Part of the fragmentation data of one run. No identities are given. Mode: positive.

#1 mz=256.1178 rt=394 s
peaks = [
    (60.0455,100),
    (90.0559,12),
    (256.1188,27)
]

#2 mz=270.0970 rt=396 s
peaks = [
    (57.0346,1),
    (59.0503,18),
    (60.0456,7),
    (69.0709,1),
    (103.0762,31),
    (127.0397,1),
    (145.0293,1),
    (151.0354,1),
    (166.0506,2),
    (168.0667,1),
    (176.0711,1),
    (177.0554,14),
    (178.0588,4),
    (194.0825,1),
    (195.0659,2),
    (204.0663,4),
    (206.0814,1),
    (212.0961,1),
    (216.0676,1),
    (234.0766,2),
    (238.0718,2),
    (252.0883,2),
    (270.0981,100)
]

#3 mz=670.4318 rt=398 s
peaks = [
    (134.0606,100),
    (147.1173,5),
    (151.0632,6),
    (152.0711,69),
    (187.1485,5),
    (205.1597,14),
    (223.1697,9),
    (231.1386,4),
    (451.3234,10),
    (469.3333,22),
    (470.3370,5),
    (483.3494,5),
    (501.3576,4),
    (638.4035,11),
    (652.4223,42),
    (653.4257,8),
    (670.4281,6)
]

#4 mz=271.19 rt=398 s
peaks = [
    (59.0503,62),
    (60.0455,15),
    (103.0761,100),
    (107.9675,7),
    (271.1908,31)
]

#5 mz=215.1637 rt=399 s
peaks = [
    (57.0709,16),
    (69.0709,100),
    (73.0293,6),
    (74.0974,5),
    (81.0707,8),
    (83.0864,42),
    (90.0920,7),
    (93.0707,6),
    (95.0863,17),
    (97.0657,6),
    (97.1021,9),
    (107.0861,7),
    (109.1016,6),
    (111.0812,5),
    (111.1175,23),
    (125.1329,33),
    (135.1174,21),
    (153.1278,78),
    (154.1311,5),
    (171.1384,12),
    (215.1643,37)
]

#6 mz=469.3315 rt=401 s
peaks = [
    (81.0709,3),
    (105.0706,3),
    (107.0862,2),
    (119.0864,4),
    (134.0607,3),
    (145.1021,4),
    (147.1175,5),
    (161.1332,2),
    (171.1176,3),
    (173.1335,3),
    (175.1493,5),
    (185.1335,4),
    (187.1495,7),
    (199.1489,3),
    (203.1437,3),
    (205.1595,17),
    (213.1282,8),
    (223.1700,18),
    (227.1440,5),
    (231.1385,15),
    (409.3131,2),
    (415.3036,3),
    (423.3281,4),
    (433.3118,7),
    (441.3393,3),
    (451.3217,19),
    (452.3280,3),
    (469.3332,100)
]

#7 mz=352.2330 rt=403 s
peaks = [
    (59.0503,5),
    (103.0761,49),
    (153.1277,18),
    (171.1380,5),
    (259.1911,100),
    (260.1940,9),
    (271.1906,9),
    (289.2016,30),
    (317.1968,3),
    (335.2072,8)
]

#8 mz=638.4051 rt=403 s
peaks = [
    (134.0605,77),
    (152.0711,100),
    (638.4070,37)
]

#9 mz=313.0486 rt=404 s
peaks = [
    (180.0121,4),
    (197.0147,9),
    (210.0228,43),
    (212.0384,100),
    (213.0415,6),
    (313.0500,58)
]

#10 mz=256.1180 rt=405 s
peaks = [
    (60.0455,100),
    (90.0559,11),
    (137.0603,3),
    (256.1189,28)
]

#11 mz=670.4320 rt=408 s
peaks = [
    (134.0607,100),
    (135.0640,5),
    (152.0713,65),
    (205.1599,9),
    (223.1700,7),
    (293.0830,5),
    (307.0973,4),
    (321.0764,5),
    (335.0924,14),
    (451.3219,9),
    (469.3334,18),
    (638.4078,11),
    (652.4240,34),
    (653.4208,8),
    (670.4282,5)
]

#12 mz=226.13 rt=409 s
peaks = [
    (60.0455,100),
    (90.0559,7),
    (107.0499,3),
    (190.0867,3)
]

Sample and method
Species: Sphingomonas_sp
MS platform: Q Exactive
Preparation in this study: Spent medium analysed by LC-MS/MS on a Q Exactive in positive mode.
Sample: method: Q Exactive, positive mode, LC-MS/MS; material: spent medium; treatment: bacterial isolate incubation in plant exudates; strain: URHD0057
Data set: Avena isolates exudates uptake
